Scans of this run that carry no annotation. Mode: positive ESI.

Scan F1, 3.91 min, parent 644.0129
[644.0104,100] | [641.0132,23] | [602.0242,18] | [641.5035,12] | [639.0704,9] | [287.7031,9] | [527.1247,9] | [577.5157,9] | [554.7593,8] | [603.0394,8] | [154.9938,7] | [617.9108,7] | [433.4487,7] | [344.7990,6] | [543.9577,6] | [497.0086,6] | [519.9858,6] | [567.4764,6] | [198.9417,5] | [161.0768,5] | [515.3539,5] | [256.0320,5] | [333.0543,5] | [335.2111,5] | [520.4963,5] | [578.0054,5] | [642.0062,5] | [532.0850,5] | [539.0548,5] | [549.9596,5] | [641.9483,5] | [435.9731,4] | [562.0538,4] | [579.2528,4] | [426.7159,4] | [526.1122,4]

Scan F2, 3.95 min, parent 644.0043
[644.0081,100] | [602.0180,14] | [540.9905,11] | [632.7335,11] | [641.0056,10] | [235.0995,9] | [376.0019,9] | [457.0269,9] | [116.0030,9] | [113.9619,8] | [580.4351,8] | [116.9981,8] | [176.9722,8] | [377.9463,8] | [599.0073,8] | [306.8481,8] | [539.9994,8] | [541.4964,8] | [582.1625,8] | [639.9908,8] | [520.0039,7] | [582.9208,7] | [640.3898,7] | [186.0258,7] | [314.0154,7] | [545.5123,7] | [167.9322,6] | [526.0988,6] | [588.5178,6] | [135.0813,6] | [171.1125,6] | [229.0951,6] | [246.9160,6] | [386.9810,6] | [425.0770,6] | [504.9732,6]

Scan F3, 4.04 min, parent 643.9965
[602.0243,100] | [641.0023,95] | [641.5076,67] | [395.9720,64] | [241.0227,63] | [541.0308,58] | [589.9435,56] | [460.8389,53] | [265.9435,52] | [543.2036,48] | [103.0497,44] | [181.1005,42] | [195.9087,42] | [532.7819,41] | [247.9658,39] | [327.0183,39] | [582.5366,39] | [167.0149,38] | [411.0247,38] | [637.1747,36] | [388.8089,33] | [446.8804,33] | [524.9587,31] | [627.3571,31] | [642.0033,31] | [258.9994,30] | [427.8553,30] | [443.1517,28] | [477.8747,28] | [518.0168,28] | [532.0062,28] | [533.9547,28] | [527.8932,27] | [589.6751,27] | [150.0160,25] | [413.0524,25]

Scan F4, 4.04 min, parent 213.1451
[213.1439,100] | [159.1103,15] | [149.0916,10] | [195.1294,10] | [143.9962,9] | [125.9815,8] | [105.0709,7] | [194.1163,6] | [170.9984,5]

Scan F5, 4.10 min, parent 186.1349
[163.1131,100] | [127.0913,41] | [145.1030,36] | [75.0260,25] | [99.0625,16] | [164.1155,15] | [181.1277,14] | [76.0291,13] | [170.0801,10] | [84.9569,9] | [97.9833,8] | [103.0553,8] | [130.9996,8] | [161.0984,8] | [79.0195,6] | [181.9480,6]

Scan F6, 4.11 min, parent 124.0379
[124.0364,100] | [81.0739,25] | [105.0413,20]

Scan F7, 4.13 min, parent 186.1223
[163.1125,100] | [181.1259,26] | [145.1019,25] | [127.0924,22] | [164.1122,14] | [163.1575,6] | [177.0209,5] | [119.9474,5] | [75.0245,4] | [93.0344,4] | [143.9690,3]

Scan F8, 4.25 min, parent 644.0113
[644.0111,100] | [640.9929,31] | [261.1414,10] | [603.4741,10] | [641.5012,9] | [411.9299,9] | [307.9000,9] | [313.8156,8] | [504.9152,8] | [642.0011,8] | [294.9308,8] | [576.0432,7] | [597.8236,7] | [623.0432,7] | [500.0549,7] | [159.1150,6] | [418.0141,6] | [484.9803,6] | [602.0082,6] | [176.8868,6] | [468.8890,6] | [398.8117,5] | [477.0105,5] | [622.0461,5] | [202.9781,5] | [228.0880,5] | [428.0212,5] | [518.0179,5] | [404.8511,5] | [561.0327,5] | [478.9650,4] | [498.9920,4] | [601.9312,4]

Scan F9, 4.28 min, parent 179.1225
[91.0519,100] | [169.0229,52] | [153.0731,46] | [119.0263,43] | [96.0776,37] | [119.0422,37] | [154.9372,34] | [137.0808,31]

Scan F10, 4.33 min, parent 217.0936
[123.0759,100] | [193.0000,97] | [157.0203,90] | [130.0760,86] | [167.0367,86] | [140.9952,79] | [166.9476,59] | [171.0914,55]

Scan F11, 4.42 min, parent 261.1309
[261.1292,100] | [133.0912,11] | [198.1785,11] | [200.0260,9] | [238.9445,8] | [255.8902,8] | [215.0206,7] | [210.9191,7] | [164.9202,5] | [179.0623,5]

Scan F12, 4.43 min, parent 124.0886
[124.0865,100] | [99.9469,12] | [84.0421,8] | [98.9601,7]

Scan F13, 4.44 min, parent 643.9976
[644.0070,100] | [641.0033,26] | [622.0348,12] | [524.3281,12] | [264.0069,11] | [235.8181,11] | [232.1296,10] | [140.9972,10] | [419.9636,9] | [469.7526,9] | [287.1908,8] | [520.9762,8] | [595.0135,8] | [604.0206,8] | [305.0363,8] | [323.2477,8] | [313.7707,7] | [329.0532,7] | [475.2324,7] | [539.9922,7] | [619.8174,7] | [624.9420,7] | [564.5712,7] | [568.9707,7] | [596.9475,7] | [597.9695,7] | [598.0156,7] | [617.9517,7] | [618.9398,7] | [202.9904,6] | [612.8822,6] | [210.0390,6] | [467.7829,6] | [474.9593,6] | [509.8447,6] | [562.0081,6]

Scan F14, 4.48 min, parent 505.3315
[505.3310,100] | [304.8743,7] | [138.9718,7] | [337.0564,7] | [414.9640,5] | [268.8243,5] | [201.9467,5] | [307.1350,5] | [447.2790,5] | [286.9644,5] | [292.9136,5] | [459.1043,5] | [377.8706,4] | [282.9811,4] | [491.2495,4]

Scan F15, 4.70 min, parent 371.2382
[371.2366,100] | [339.0061,37] | [329.9994,27] | [349.0249,26] | [84.9573,22] | [345.4082,20] | [272.1854,20] | [323.1149,20] | [210.9196,18] | [328.2269,18] | [265.9084,18] | [283.1638,17] | [300.9427,17] | [353.9491,17] | [235.0332,17] | [334.6906,17] | [347.9756,17] | [135.0047,16] | [165.0004,16] | [332.8948,16] | [109.0269,15] | [281.1817,15] | [309.9542,15] | [354.0232,15] | [280.9958,14] | [327.9990,14] | [369.2997,14] | [267.9833,13] | [357.9978,13] | [339.7439,13] | [348.9838,13] | [238.9280,12]

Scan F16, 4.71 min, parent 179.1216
[179.1247,100] | [120.0558,55] | [91.0496,41] | [148.9758,35] | [94.9365,30]

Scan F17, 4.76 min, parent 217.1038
[217.1044,100] | [97.9940,14] | [123.9998,9] | [170.9671,6] | [190.9550,5]

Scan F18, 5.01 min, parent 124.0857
[124.0860,100] | [113.9619,13] | [84.0632,5] | [84.0433,5]

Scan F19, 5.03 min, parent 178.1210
[178.1219,100] | [119.0477,32] | [134.0102,11] | [160.0150,8] | [159.0149,6] | [91.0520,5]

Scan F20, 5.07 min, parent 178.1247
[178.1209,100] | [134.0739,12] | [158.9941,11] | [159.1088,9] | [152.0935,7] | [91.0531,7] | [149.0117,6] | [76.9251,5]

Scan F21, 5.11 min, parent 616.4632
[540.0029,100] | [245.9357,79] | [413.9755,78] | [616.4565,72] | [331.9523,70] | [289.9415,65] | [267.9398,64] | [393.9730,62] | [243.9394,57] | [477.9915,51] | [246.9200,50] | [212.9158,45] | [229.9183,43] | [475.9911,43] | [125.9893,41] | [247.9297,40] | [455.9859,38] | [223.9337,37] | [227.9253,37] | [254.9328,34] | [287.9492,33] | [351.9621,32] | [494.0032,32] | [206.9699,31] | [244.9223,30] | [274.9258,29] | [248.9164,26] | [558.0271,26] | [311.9473,25] | [266.9237,25] | [117.0893,23] | [265.9426,23] | [232.9237,22] | [224.9197,20] | [290.9298,19] | [599.4329,19]

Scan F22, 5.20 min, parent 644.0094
[644.0088,100] | [641.0147,26] | [619.0224,9] | [309.0752,9] | [268.9197,8] | [495.9832,8] | [555.1675,8] | [589.8810,8] | [282.9077,7] | [283.1216,7] | [607.2838,7] | [629.0198,7] | [142.0338,7] | [350.2310,7] | [299.1111,7] | [481.9670,7] | [589.0772,7] | [233.0579,6] | [285.1255,6] | [450.0210,6] | [639.9550,6] | [519.9790,6] | [538.1456,6] | [267.9301,6] | [330.8807,6]

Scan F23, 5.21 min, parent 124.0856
[124.0862,100] | [113.9619,12] | [84.9612,10] | [107.0613,8] | [80.0511,8]

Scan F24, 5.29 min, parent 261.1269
[261.1302,100] | [179.1390,13] | [155.1464,9] | [245.1397,7] | [196.0658,7] | [136.9286,6] | [200.9812,6]

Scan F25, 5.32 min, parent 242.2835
[242.2812,100] | [200.1175,11] | [202.9711,9] | [214.0919,7] | [179.0020,7] | [97.9915,7] | [158.9867,5] | [218.0382,4] | [211.8540,4]

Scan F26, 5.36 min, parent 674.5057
[674.4981,100] | [622.0199,28] | [553.8783,23] | [395.0094,23] | [117.0910,22] | [121.0735,22] | [234.1763,22] | [653.2124,22] | [139.0156,21] | [623.0259,21] | [279.1157,20] | [239.0217,19] | [206.0715,19] | [233.1074,18] | [417.7912,18] | [537.2512,17] | [659.4774,17] | [154.9405,17] | [233.1797,17] | [343.0027,17] | [305.1801,16] | [549.2023,15] | [607.2527,15] | [249.9461,13] | [351.2618,13] | [635.2993,13] | [360.1169,12] | [657.4799,12] | [487.9455,11] | [501.2634,11] | [637.9662,11]

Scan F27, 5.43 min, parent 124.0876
[124.0851,100] | [83.0602,9] | [112.0197,7] | [97.0648,5] | [79.0533,4] | [113.9608,4]

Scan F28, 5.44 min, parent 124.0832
[124.0854,100] | [113.9570,9] | [84.0449,8] | [106.0633,6] | [83.0573,6]

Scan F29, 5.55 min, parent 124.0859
[124.0854,100] | [119.0273,4] | [117.9669,3]

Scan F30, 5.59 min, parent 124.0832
[124.0865,100] | [112.9405,8] | [83.0599,7] | [84.0482,7] | [78.0375,7]

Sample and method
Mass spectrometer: maXis
Study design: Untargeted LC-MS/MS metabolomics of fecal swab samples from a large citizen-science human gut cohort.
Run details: run type: blank
Title: AmericanGut3K dataset
